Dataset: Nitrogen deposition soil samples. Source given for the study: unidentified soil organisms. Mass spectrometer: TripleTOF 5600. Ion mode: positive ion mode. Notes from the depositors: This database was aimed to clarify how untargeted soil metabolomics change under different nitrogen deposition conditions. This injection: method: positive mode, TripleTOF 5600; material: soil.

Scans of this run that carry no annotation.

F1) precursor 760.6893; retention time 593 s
- [665.5939]=100
- [701.6171]=56
- [384.3255]=41
- [401.3485]=34
- [683.6066]=25
- [760.6785]=7
- [743.5650]=4
- [666.5880]=3
- [355.2949]=3
- [701.5834]=3

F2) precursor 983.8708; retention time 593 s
- [983.8689]=100
- [665.5980]=64
- [384.3297]=25
- [401.3528]=19
- [965.8634]=14
- [947.8391]=9
- [683.6021]=7
- [947.8951]=6
- [683.5797]=4
- [965.8281]=3

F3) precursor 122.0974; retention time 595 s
- [122.0965]=100
- [79.0550]=35
- [106.0657]=32
- [77.0398]=29
- [107.0737]=16
- [120.0811]=10
- [53.0406]=4
- [80.0511]=4
- [66.0475]=3
- [81.0713]=3

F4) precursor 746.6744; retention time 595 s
- [665.5966]=100
- [701.6219]=37
- [401.3537]=31
- [384.3274]=31
- [683.6078]=17
- [355.2997]=3

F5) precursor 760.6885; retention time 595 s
- [665.5945]=100
- [701.6168]=52
- [401.3498]=33
- [384.3272]=33
- [683.6025]=24
- [760.6799]=12
- [355.3036]=6
- [702.6176]=3
- [725.6156]=3
- [725.5286]=2

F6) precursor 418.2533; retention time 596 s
- [201.1131]=100
- [46.0679]=43
- [129.0517]=40
- [401.2069]=39
- [401.2303]=24
- [111.0459]=23
- [101.0618]=16
- [183.1068]=14
- [55.0562]=13
- [129.0612]=6

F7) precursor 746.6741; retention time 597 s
- [665.5959]=100
- [701.6138]=54
- [384.3260]=46
- [401.3524]=32
- [683.6108]=20
- [746.6641]=7
- [355.2991]=5
- [666.5871]=2

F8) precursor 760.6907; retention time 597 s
- [665.5963]=100
- [701.6148]=69
- [384.3258]=40
- [401.3521]=38
- [683.5920]=25
- [707.5530]=4
- [367.3053]=3
- [689.5932]=3
- [725.6035]=3
- [355.3028]=3

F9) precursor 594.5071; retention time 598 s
- [576.5267]=100
- [559.4641]=61
- [541.4657]=38
- [95.0865]=11
- [576.4645]=11
- [85.0672]=9
- [109.1002]=9
- [80.0517]=6
- [534.4305]=5
- [335.2465]=4

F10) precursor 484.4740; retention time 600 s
- [467.3605]=100
- [466.4685]=43
- [466.4507]=19
- [141.1604]=16
- [89.0604]=16
- [101.0636]=11
- [217.0531]=10
- [466.3675]=10
- [273.2398]=7
- [95.0883]=6

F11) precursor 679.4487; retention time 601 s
- [643.6163]=100
- [662.4803]=81
- [661.6396]=41
- [661.4435]=41
- [364.3463]=40
- [638.4206]=40
- [381.3729]=21
- [661.5379]=14
- [267.2060]=9
- [89.0605]=7

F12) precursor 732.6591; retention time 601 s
- [665.6052]=100
- [401.3514]=62
- [665.5747]=55
- [696.6314]=51
- [715.6416]=35
- [714.5450]=35
- [701.6013]=34
- [384.3318]=30
- [679.5488]=28
- [669.5927]=28

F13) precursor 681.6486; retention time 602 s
- [645.6221]=100
- [681.6422]=44
- [381.3795]=32
- [663.6323]=25
- [364.3552]=8
- [100.1117]=4
- [627.6125]=2

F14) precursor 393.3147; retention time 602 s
- [393.3121]=100
- [268.1808]=70
- [253.1570]=15
- [69.0714]=10
- [269.1875]=7
- [267.1714]=6
- [224.1532]=6
- [209.1327]=5
- [183.1162]=3
- [241.1575]=3

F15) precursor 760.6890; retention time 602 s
- [665.5915]=100
- [701.6213]=46
- [384.3246]=33
- [401.3478]=32
- [760.6982]=19
- [683.5959]=16
- [701.5892]=8
- [683.6229]=7
- [725.5886]=7
- [367.3029]=5

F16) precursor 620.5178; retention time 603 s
- [620.5159]=100
- [602.5434]=21
- [255.2099]=7
- [441.3922]=4

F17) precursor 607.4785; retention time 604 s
- [589.5208]=100
- [279.2256]=92
- [119.0875]=45
- [572.4680]=33
- [553.5267]=32

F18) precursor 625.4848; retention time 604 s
- [590.4810]=100
- [301.1798]=54
- [607.5592]=51
- [425.3676]=36
- [181.1233]=35
- [423.3557]=31
- [319.1959]=29
- [607.4799]=27
- [177.1359]=26
- [607.4346]=21

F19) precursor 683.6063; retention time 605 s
- [665.5977]=100
- [384.3254]=48
- [647.6346]=38
- [401.3547]=34
- [679.5713]=31
- [382.3866]=9
- [355.2986]=7
- [383.3885]=7
- [638.6187]=7
- [620.6117]=5

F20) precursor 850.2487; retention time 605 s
- [355.0695]=100
- [371.1010]=69
- [850.2465]=40
- [429.0859]=32
- [341.0179]=29
- [445.1202]=29
- [281.0502]=26
- [266.9999]=16
- [815.1992]=14
- [705.5950]=13

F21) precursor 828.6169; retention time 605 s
- [461.3232]=100
- [828.6141]=82
- [743.5338]=32
- [761.5596]=29
- [743.5613]=16
- [425.3109]=13
- [761.5250]=11
- [725.5034]=9
- [447.3096]=7
- [377.3347]=7

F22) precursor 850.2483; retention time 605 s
- [355.0690]=100
- [850.2521]=57
- [371.1028]=55
- [341.0186]=38
- [445.1249]=31
- [429.0858]=30
- [281.0499]=28
- [577.1393]=12
- [297.0845]=11
- [267.0015]=11

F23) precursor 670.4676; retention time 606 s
- [653.4337]=100
- [358.3113]=65
- [105.0704]=54
- [384.3311]=16
- [617.5240]=14
- [635.4348]=11
- [413.3371]=10
- [652.5874]=7
- [355.2942]=7
- [384.3117]=7

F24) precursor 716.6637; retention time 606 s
- [639.5799]=100
- [657.5848]=32
- [358.3083]=28
- [384.3271]=22
- [705.5798]=20
- [401.3462]=17
- [375.3354]=16
- [716.6681]=8
- [663.5769]=7
- [680.6073]=6

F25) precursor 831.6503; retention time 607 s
- [619.6027]=100
- [637.6262]=88
- [637.6043]=45
- [355.0779]=44
- [195.0366]=44
- [814.5725]=20
- [651.5732]=18
- [381.3720]=11
- [619.6316]=9
- [100.1146]=7

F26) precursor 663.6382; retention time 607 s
- [645.6199]=100
- [663.6337]=63
- [381.3817]=52
- [364.3568]=17
- [645.5735]=11
- [100.1118]=7
- [117.1388]=2
- [495.2597]=2

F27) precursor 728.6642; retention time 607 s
- [665.5942]=100
- [401.3536]=31
- [683.6031]=27
- [384.3268]=21
- [683.6345]=13
- [728.6733]=9
- [384.3079]=6
- [381.3802]=5
- [131.0844]=4
- [647.6493]=3

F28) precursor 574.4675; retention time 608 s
- [556.4455]=100
- [556.4667]=57
- [538.4540]=44
- [538.4299]=34
- [539.4647]=27
- [154.0836]=21
- [172.0953]=14
- [432.3539]=11
- [366.3667]=10
- [520.4434]=9

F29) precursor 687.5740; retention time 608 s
- [384.3251]=100
- [669.6152]=93
- [670.6077]=58
- [669.6457]=56
- [687.5716]=51
- [382.3864]=50
- [387.3379]=48
- [615.5336]=46
- [386.3353]=44
- [597.5065]=40

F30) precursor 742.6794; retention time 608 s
- [665.5913]=100
- [401.3521]=40
- [384.3239]=38
- [683.5997]=36
- [742.6800]=19
- [683.6429]=16
- [666.5882]=10
- [647.6534]=6
- [724.5485]=5
- [725.6203]=5

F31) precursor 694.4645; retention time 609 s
- [659.5438]=100
- [621.3640]=97
- [677.4465]=85
- [565.3034]=67
- [677.4244]=57
- [676.5152]=57
- [509.2461]=56
- [645.6165]=40
- [453.1749]=27
- [658.5629]=24

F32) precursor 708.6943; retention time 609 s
- [645.6200]=100
- [663.6421]=75
- [381.3858]=28
- [364.3592]=10
- [655.5561]=5
- [690.6530]=5
- [424.3597]=5
- [100.1124]=4
- [690.5355]=3
- [690.5566]=3

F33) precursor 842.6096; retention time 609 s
- [842.6123]=100
- [565.5069]=47
- [549.5233]=14
- [461.3218]=13
- [549.4885]=9
- [708.6141]=9
- [331.2744]=9
- [708.5873]=8
- [313.2734]=8
- [381.3816]=8

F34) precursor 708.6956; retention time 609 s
- [645.6260]=100
- [663.6386]=97
- [381.3817]=60
- [384.3321]=59
- [355.3084]=24
- [645.5970]=21
- [665.6190]=19
- [364.3503]=17
- [665.5826]=14
- [690.5623]=11

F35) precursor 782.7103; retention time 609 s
- [665.5974]=100
- [384.3249]=35
- [401.3516]=31
- [683.6357]=29
- [683.6080]=27
- [665.6360]=19
- [765.5518]=19
- [708.5760]=18
- [708.6131]=18
- [647.6313]=17

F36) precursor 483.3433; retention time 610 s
- [483.3489]=100
- [465.4484]=20
- [111.0956]=10
- [83.0878]=8
- [71.0867]=8
- [81.0718]=5

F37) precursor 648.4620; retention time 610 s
- [648.4628]=100
- [613.4708]=73
- [177.1690]=20
- [167.1047]=13
- [125.1344]=11
- [80.0525]=9

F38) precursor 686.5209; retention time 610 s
- [668.6119]=100
- [386.3415]=47
- [669.6260]=34
- [387.3454]=21
- [403.3636]=18
- [385.3286]=16
- [402.3565]=12
- [668.5295]=12
- [384.3246]=11
- [356.3006]=9

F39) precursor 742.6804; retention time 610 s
- [665.5963]=100
- [384.3285]=35
- [401.3521]=28
- [683.6046]=24
- [742.6775]=7
- [683.6324]=5
- [682.6644]=5
- [355.3062]=4
- [708.5767]=4
- [706.6274]=4

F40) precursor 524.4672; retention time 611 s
- [250.2512]=100
- [506.4577]=50
- [488.4354]=33
- [238.2539]=30
- [476.4504]=19
- [268.2589]=15
- [488.4689]=6
- [361.3231]=5
- [489.4132]=4
- [488.4888]=4

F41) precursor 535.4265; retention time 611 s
- [332.2954]=100
- [248.2010]=67
- [290.2488]=48
- [535.4300]=37
- [281.0472]=19
- [281.0615]=12
- [493.3944]=10
- [147.0654]=10
- [250.2582]=8
- [94.0665]=6

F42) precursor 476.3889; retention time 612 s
- [80.0507]=100
- [397.3508]=33
- [121.0650]=26
- [459.2808]=17
- [165.1608]=9
- [135.1159]=4
- [257.1901]=4
- [175.1106]=2
- [81.0714]=2

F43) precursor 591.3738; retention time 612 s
- [195.0349]=100
- [574.2896]=29
- [574.2650]=23
- [116.9701]=22
- [574.3903]=19
- [396.3574]=11
- [374.1779]=10
- [350.2473]=8
- [150.1000]=7
- [574.4385]=6

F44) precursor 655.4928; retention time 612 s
- [655.4835]=100
- [637.5461]=8
- [163.0793]=7
- [189.0894]=6
- [219.2083]=5
- [278.1267]=4
- [97.1038]=2

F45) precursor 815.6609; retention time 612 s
- [419.3228]=100
- [815.6601]=54
- [752.5992]=46
- [752.5425]=26
- [752.5004]=11
- [163.0793]=11
- [115.1249]=9
- [780.6066]=6
- [752.5721]=6
- [407.3159]=4

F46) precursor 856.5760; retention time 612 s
- [856.5776]=100
- [803.5872]=11
- [838.6776]=7
- [579.5089]=5
- [447.3321]=3
- [755.5625]=3
- [448.3514]=2
- [407.3501]=2
- [372.1248]=2
- [579.5582]=2

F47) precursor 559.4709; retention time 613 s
- [542.4362]=100
- [559.4692]=13
- [524.4280]=9
- [158.0866]=6
- [97.0704]=6
- [176.1003]=5
- [60.0484]=5
- [524.4468]=4
- [140.0732]=3

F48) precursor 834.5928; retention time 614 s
- [670.5273]=100
- [834.5868]=51
- [688.5479]=30
- [364.2874]=21
- [799.5257]=20
- [799.6258]=14
- [412.3065]=12
- [412.2881]=9
- [352.2789]=9
- [144.0639]=8

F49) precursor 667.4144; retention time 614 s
- [599.4235]=100
- [649.6589]=35
- [621.4075]=28
- [649.6255]=15
- [599.4585]=11
- [384.3373]=10
- [383.3991]=10
- [356.3080]=9
- [386.3367]=7
- [384.3203]=7

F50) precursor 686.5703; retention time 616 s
- [668.6068]=100
- [386.3435]=37
- [669.6278]=35
- [387.3385]=31
- [385.3319]=30
- [402.3548]=23
- [609.4788]=18
- [668.5784]=16
- [404.3741]=14
- [384.3266]=10

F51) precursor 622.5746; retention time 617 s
- [604.5524]=100
- [587.4291]=44
- [89.0602]=17
- [121.1011]=5
- [45.0345]=3

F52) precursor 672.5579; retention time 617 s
- [654.6000]=100
- [636.5994]=34
- [637.5375]=19
- [165.0912]=19
- [609.4761]=17
- [609.4946]=14
- [372.3145]=13
- [385.3308]=11
- [373.3240]=11
- [401.3530]=10

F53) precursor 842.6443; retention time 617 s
- [680.6112]=100
- [662.6176]=79
- [773.5330]=21
- [807.5431]=11

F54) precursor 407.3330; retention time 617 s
- [407.3272]=100
- [268.1791]=70
- [253.1594]=21
- [69.0721]=11
- [173.1348]=4
- [157.0883]=3
- [119.0842]=3

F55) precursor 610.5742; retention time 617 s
- [593.4670]=100
- [355.0707]=90
- [592.5563]=85
- [165.0917]=66
- [575.4504]=65
- [575.4896]=62
- [335.2489]=61
- [575.5338]=43
- [221.0827]=34
- [353.2657]=34

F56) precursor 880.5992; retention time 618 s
- [385.2669]=100
- [809.6733]=77
- [145.0521]=61
- [367.2400]=59
- [385.2477]=40
- [845.6779]=39
- [795.5681]=38
- [195.0371]=38
- [241.2175]=32
- [337.2756]=25

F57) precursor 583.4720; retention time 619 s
- [411.3614]=100
- [95.0837]=3
- [283.2746]=3

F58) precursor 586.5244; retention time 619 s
- [526.4429]=100
- [568.4919]=83
- [421.4452]=72
- [550.4899]=61
- [131.0889]=40
- [117.0881]=38
- [109.0969]=36
- [411.3376]=35
- [133.1042]=30
- [119.0488]=29

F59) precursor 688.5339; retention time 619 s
- [670.5284]=100
- [653.5998]=86
- [688.5260]=57
- [384.3267]=52
- [653.5761]=43
- [372.3238]=41
- [670.5975]=32
- [389.3499]=22
- [526.4780]=21
- [508.4658]=20

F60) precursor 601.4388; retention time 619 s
- [565.5322]=100
- [412.3689]=66
- [548.4620]=44
- [566.5201]=22
- [347.1808]=17
- [583.5172]=11
- [81.0703]=8
- [281.0515]=8

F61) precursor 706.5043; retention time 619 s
- [689.4674]=100
- [706.4997]=75
- [689.4984]=52
- [671.6281]=45
- [165.0893]=34
- [423.1926]=18
- [671.5439]=17
- [689.4462]=11
- [671.4651]=11
- [397.3306]=9

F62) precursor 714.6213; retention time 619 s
- [696.6088]=100
- [696.6422]=97
- [679.6176]=64
- [534.4863]=57
- [706.5786]=54
- [697.6571]=35
- [714.6146]=27
- [679.5781]=27
- [386.3327]=18
- [707.5924]=16

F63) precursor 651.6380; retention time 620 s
- [633.6256]=100
- [369.3768]=35
- [651.6368]=33
- [633.6708]=14
- [100.1110]=14
- [381.3769]=13
- [589.4694]=8
- [633.5837]=3
- [439.2018]=2

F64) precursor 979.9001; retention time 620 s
- [979.8977]=100
- [645.6204]=78
- [961.8987]=30
- [381.3705]=27
- [772.5685]=27
- [643.6195]=26
- [943.8683]=18
- [961.8644]=16
- [661.6328]=15
- [661.6107]=13

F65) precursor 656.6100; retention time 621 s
- [638.5708]=100
- [639.4948]=40
- [311.2963]=35
- [105.0708]=18
- [189.1758]=16
- [123.1105]=9
- [69.0715]=3

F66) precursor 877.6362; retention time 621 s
- [430.3212]=100
- [859.6193]=83
- [877.6328]=76
- [842.6743]=35
- [364.2864]=34
- [467.3990]=17
- [467.4160]=17
- [412.3107]=16
- [195.0405]=16
- [411.3593]=13

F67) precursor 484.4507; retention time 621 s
- [74.0983]=100
- [467.3570]=75
- [89.0582]=18
- [101.0597]=15
- [466.4704]=12
- [185.1909]=12
- [177.1158]=12
- [327.2093]=10
- [83.0875]=8
- [147.0799]=7

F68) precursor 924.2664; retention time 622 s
- [355.0686]=100
- [371.0981]=85
- [924.2587]=81
- [429.0898]=59
- [445.1152]=37
- [281.0502]=35
- [341.0153]=31
- [889.2206]=14
- [297.0807]=12
- [267.0043]=10

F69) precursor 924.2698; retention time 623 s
- [355.0685]=100
- [371.1013]=74
- [429.0880]=67
- [445.1196]=40
- [341.0171]=33
- [889.2285]=24
- [281.0493]=19
- [754.5435]=15
- [266.9998]=15
- [223.0639]=9

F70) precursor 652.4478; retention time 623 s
- [607.3843]=100
- [495.2637]=63
- [652.4424]=56
- [551.3211]=51
- [617.5102]=28
- [439.2018]=20
- [339.2858]=7
- [383.1400]=6
- [634.6356]=5
- [634.5689]=3

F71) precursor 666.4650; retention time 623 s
- [648.6409]=100
- [666.4619]=56
- [607.3920]=35
- [495.2654]=30
- [551.3224]=27
- [382.3846]=11
- [383.3937]=10
- [439.2007]=9
- [384.4022]=8
- [402.3566]=7

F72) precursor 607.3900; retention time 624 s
- [495.2668]=100
- [607.3819]=67
- [551.3317]=58
- [439.2021]=37
- [383.1396]=19
- [327.0798]=15
- [195.0412]=4
- [251.0461]=3
- [407.3645]=3

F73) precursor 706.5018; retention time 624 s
- [706.5001]=100
- [439.2154]=88
- [495.2663]=64
- [327.0898]=47
- [689.4855]=45
- [327.0693]=39
- [383.1502]=34
- [495.2909]=26
- [100.1133]=23
- [689.4713]=23

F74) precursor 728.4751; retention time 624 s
- [665.5991]=100
- [122.0964]=59
- [401.3512]=43
- [647.6362]=39
- [384.3284]=36
- [711.6158]=30
- [693.6292]=26
- [683.6035]=20
- [693.5671]=19
- [386.3401]=17

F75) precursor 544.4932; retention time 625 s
- [526.4763]=100
- [544.4868]=52
- [282.2783]=40
- [508.4689]=34
- [264.2690]=25
- [300.2874]=18
- [244.2284]=8
- [226.2123]=7
- [490.4516]=7
- [95.0848]=6

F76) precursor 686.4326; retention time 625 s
- [668.6173]=100
- [387.3450]=34
- [386.3427]=25
- [402.3575]=15
- [385.3329]=15
- [404.3728]=13
- [403.3673]=13
- [384.3280]=10
- [401.3496]=10
- [105.0701]=5

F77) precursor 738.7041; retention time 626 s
- [703.6735]=100
- [724.5951]=87
- [738.7019]=50
- [677.6765]=43
- [724.6345]=17
- [720.6810]=16
- [685.5156]=11
- [679.6280]=10
- [381.3875]=10
- [665.6518]=9

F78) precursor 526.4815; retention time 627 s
- [250.2504]=100
- [508.4683]=39
- [238.2491]=24
- [490.4564]=22
- [268.2572]=17
- [478.4653]=15
- [82.0674]=4
- [93.0691]=4
- [258.2397]=3
- [96.0791]=3

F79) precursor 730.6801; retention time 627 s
- [667.6096]=100
- [685.6213]=37
- [386.3419]=35
- [384.3253]=25
- [403.3680]=18
- [401.3519]=18
- [730.6793]=11
- [668.6075]=7
- [105.0708]=3
- [668.6324]=3

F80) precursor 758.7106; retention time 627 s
- [758.7068]=100
- [667.6067]=70
- [386.3407]=51
- [74.0976]=34
- [401.3519]=23
- [685.6110]=19
- [384.3274]=16
- [667.6421]=14
- [403.3731]=9
- [355.3023]=7

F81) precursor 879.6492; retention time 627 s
- [195.0355]=100
- [879.6439]=69
- [667.6234]=20
- [667.6000]=17
- [685.6339]=13
- [685.6082]=11
- [116.9680]=9
- [403.3716]=6
- [685.6215]=5
- [667.6487]=3

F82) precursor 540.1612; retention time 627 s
- [283.0473]=100
- [281.0518]=86
- [285.0469]=66
- [507.0997]=64
- [284.0461]=46
- [147.0658]=40
- [419.0308]=39
- [282.0544]=39
- [326.9653]=25
- [417.0353]=22

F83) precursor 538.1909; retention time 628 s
- [283.0497]=100
- [281.0515]=77
- [282.0520]=40
- [505.1053]=35
- [417.0355]=30
- [147.0659]=28
- [328.9638]=23
- [521.1378]=20
- [343.0162]=13
- [326.9679]=11

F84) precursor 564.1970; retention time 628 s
- [564.1948]=100
- [46.0696]=69
- [547.2673]=34
- [546.5043]=13
- [199.2105]=10
- [276.2351]=9
- [547.3450]=9
- [547.2812]=4

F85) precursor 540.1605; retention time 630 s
- [283.0493]=100
- [285.0469]=75
- [540.1580]=60
- [507.1052]=59
- [419.0324]=43
- [284.0520]=40
- [282.0509]=39
- [281.0517]=34
- [149.0647]=24
- [147.0649]=23

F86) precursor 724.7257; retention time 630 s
- [647.6444]=100
- [665.6567]=62
- [381.3830]=19
- [383.3999]=17
- [364.3586]=5
- [366.3703]=4
- [100.1137]=3

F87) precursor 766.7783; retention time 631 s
- [102.1285]=100
- [665.6497]=78
- [647.6398]=44
- [649.6505]=42
- [667.6580]=29
- [708.6063]=25
- [766.7802]=19
- [748.6201]=12
- [648.6298]=11
- [381.3840]=10

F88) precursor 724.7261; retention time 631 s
- [647.6429]=100
- [665.6526]=75
- [381.3843]=15
- [383.4004]=14
- [100.1135]=3
- [366.3711]=3
- [364.3580]=3

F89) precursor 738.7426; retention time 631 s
- [647.6356]=100
- [665.6454]=72
- [383.3972]=16
- [381.3804]=15
- [648.6514]=11
- [665.6025]=9
- [726.6379]=5
- [74.0965]=4
- [498.4519]=3
- [645.6425]=3

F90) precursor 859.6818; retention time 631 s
- [665.6534]=100
- [647.6365]=68
- [195.0364]=34
- [859.6776]=27
- [647.6743]=14
- [629.6323]=8
- [739.6331]=4
- [383.4076]=4
- [723.5876]=4
- [381.3958]=4

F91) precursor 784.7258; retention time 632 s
- [667.6063]=100
- [685.6240]=39
- [784.7311]=32
- [401.3542]=18
- [386.3420]=16
- [403.3668]=16
- [384.3267]=13
- [766.5833]=10
- [685.6633]=8
- [604.5234]=6

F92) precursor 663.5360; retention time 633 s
- [645.6078]=100
- [645.6329]=81
- [381.3798]=67
- [663.5331]=29
- [495.2639]=23
- [364.3611]=18
- [522.4633]=14
- [645.5099]=13
- [645.4474]=9
- [100.1120]=7

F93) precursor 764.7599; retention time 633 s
- [647.6387]=100
- [665.6558]=62
- [381.3828]=16
- [383.3972]=8
- [364.3626]=5
- [648.6450]=5
- [705.6256]=3
- [707.5903]=2
- [592.4915]=2
- [729.6342]=2

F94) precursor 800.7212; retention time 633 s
- [701.6208]=100
- [665.5948]=74
- [384.3266]=58
- [401.3557]=39
- [665.6307]=24
- [647.6349]=24
- [683.6110]=19
- [800.7330]=15
- [665.6697]=14
- [683.5800]=12

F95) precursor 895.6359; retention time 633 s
- [195.0361]=100
- [665.5890]=77
- [701.6246]=48
- [683.6215]=13
- [384.3275]=12
- [116.9690]=12
- [580.5580]=12
- [877.6252]=11
- [401.3430]=7
- [401.3590]=7

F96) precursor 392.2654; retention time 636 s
- [149.0220]=100
- [150.0253]=63
- [87.0429]=48
- [80.0525]=34
- [134.0692]=29
- [121.0668]=25
- [133.0633]=20
- [107.0489]=17
- [121.0271]=9
- [107.0752]=9

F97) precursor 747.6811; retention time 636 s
- [666.5980]=100
- [702.6228]=50
- [385.3275]=27
- [684.5983]=24
- [384.3275]=22
- [401.3513]=19
- [402.3547]=17
- [702.5802]=10
- [665.5961]=9
- [747.6820]=6

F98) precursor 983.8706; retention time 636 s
- [983.8721]=100
- [665.5920]=69
- [401.3534]=20
- [683.6208]=17
- [384.3213]=16
- [947.8648]=13
- [965.8799]=11
- [965.8526]=9
- [664.5770]=9
- [385.3269]=8

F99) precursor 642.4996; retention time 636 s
- [563.4531]=100
- [360.3273]=61
- [318.2787]=34
- [276.2323]=31
- [80.0513]=6
- [339.2459]=5
- [607.4973]=5
- [381.2975]=4
- [589.5480]=3
- [297.1914]=2

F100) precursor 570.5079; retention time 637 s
- [552.4941]=100
- [570.5069]=60
- [534.4788]=23
- [280.2623]=20
- [262.2535]=17
- [298.2722]=10
- [263.2394]=7
- [272.2599]=5
- [516.4866]=4
- [245.2281]=3

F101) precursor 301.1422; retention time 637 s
- [284.2937]=100
- [102.0898]=6

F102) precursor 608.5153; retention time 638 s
- [563.4491]=100
- [360.3304]=40
- [318.2797]=32
- [276.2302]=22
- [360.3563]=6
- [163.0846]=3
- [277.1769]=3
- [105.0689]=3
- [381.2847]=3
- [74.0985]=2

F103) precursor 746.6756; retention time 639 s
- [665.5939]=100
- [384.3253]=50
- [701.6182]=42
- [401.3480]=32
- [683.5969]=23
- [746.6799]=6
- [669.6084]=6
- [355.2953]=5
- [367.2986]=3
- [669.6412]=3

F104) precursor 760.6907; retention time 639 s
- [665.5970]=100
- [701.6144]=58
- [384.3226]=43
- [401.3516]=34
- [683.6066]=25
- [760.6901]=18
- [683.5754]=9
- [395.3634]=7
- [355.2914]=4
- [131.0855]=3

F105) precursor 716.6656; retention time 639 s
- [681.6206]=100
- [400.3513]=43
- [384.3223]=38
- [699.6353]=36
- [401.3484]=28
- [667.6093]=25
- [681.5826]=24
- [417.3725]=22
- [699.5994]=16
- [554.5282]=16

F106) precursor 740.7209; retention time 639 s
- [645.6188]=100
- [681.6453]=79
- [663.6572]=20
- [381.3770]=19
- [663.6309]=16
- [364.3556]=12
- [679.4791]=9
- [645.6807]=7
- [400.3523]=6
- [649.6671]=6

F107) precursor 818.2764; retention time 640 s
- [355.0679]=100
- [281.0592]=71
- [371.1028]=52
- [645.6329]=50
- [381.3894]=49
- [429.0855]=41
- [741.2076]=28
- [818.2864]=27
- [503.0954]=23
- [503.1176]=23

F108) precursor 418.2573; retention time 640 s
- [401.2128]=100
- [101.0582]=87
- [129.0544]=59
- [201.1087]=52
- [111.0467]=49
- [183.1000]=36
- [46.0680]=35
- [83.0501]=5

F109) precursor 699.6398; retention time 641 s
- [681.6216]=100
- [400.3497]=39
- [384.3197]=25
- [401.3441]=20
- [699.6305]=19
- [417.3689]=11
- [663.5793]=11
- [386.3357]=9
- [355.2896]=8
- [399.3232]=8

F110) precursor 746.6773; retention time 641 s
- [665.5955]=100
- [701.6136]=52
- [384.3245]=35
- [401.3508]=32
- [683.5986]=18
- [669.6191]=6
- [746.6671]=6
- [355.3008]=4
- [385.3231]=2
- [702.6273]=2

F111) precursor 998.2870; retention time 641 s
- [998.2905]=100
- [371.0992]=57
- [355.0679]=47
- [384.3264]=45
- [429.0857]=34
- [445.1186]=26
- [981.8427]=22
- [341.0177]=21
- [281.0480]=20
- [963.2280]=17

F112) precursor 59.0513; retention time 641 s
- [43.0206]=100
- [42.0113]=13
- [53.0019]=9
- [44.0300]=9
- [59.0491]=7
- [41.0425]=6

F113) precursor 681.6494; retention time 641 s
- [645.6243]=100
- [681.6447]=51
- [381.3812]=39
- [663.6337]=31
- [364.3568]=11
- [100.1117]=4

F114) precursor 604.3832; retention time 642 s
- [263.1633]=100
- [604.3749]=95
- [177.1272]=50
- [207.1014]=50
- [475.2352]=23
- [531.3039]=18
- [531.2884]=13
- [87.0435]=12
- [334.2448]=12
- [163.0732]=7

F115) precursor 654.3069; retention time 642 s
- [654.3122]=100
- [163.0754]=25
- [133.0672]=21
- [637.4335]=18
- [159.0825]=16
- [145.0649]=16
- [189.0919]=10
- [171.0888]=9
- [147.0802]=9
- [430.3879]=7

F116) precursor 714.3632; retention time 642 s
- [714.3624]=100
- [696.6516]=51
- [534.4772]=48
- [163.0779]=39
- [516.4838]=33
- [387.3474]=27
- [696.5388]=23
- [696.6044]=19
- [413.3579]=18
- [386.3419]=16

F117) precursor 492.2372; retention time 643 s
- [492.2326]=100
- [163.0744]=55
- [107.0494]=33
- [133.0649]=32
- [145.0648]=28
- [325.1422]=19
- [105.0711]=18
- [189.0901]=14
- [159.0786]=12
- [147.0798]=9

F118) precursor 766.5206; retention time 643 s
- [750.5501]=100
- [766.5320]=33
- [749.4778]=4
- [588.5045]=2
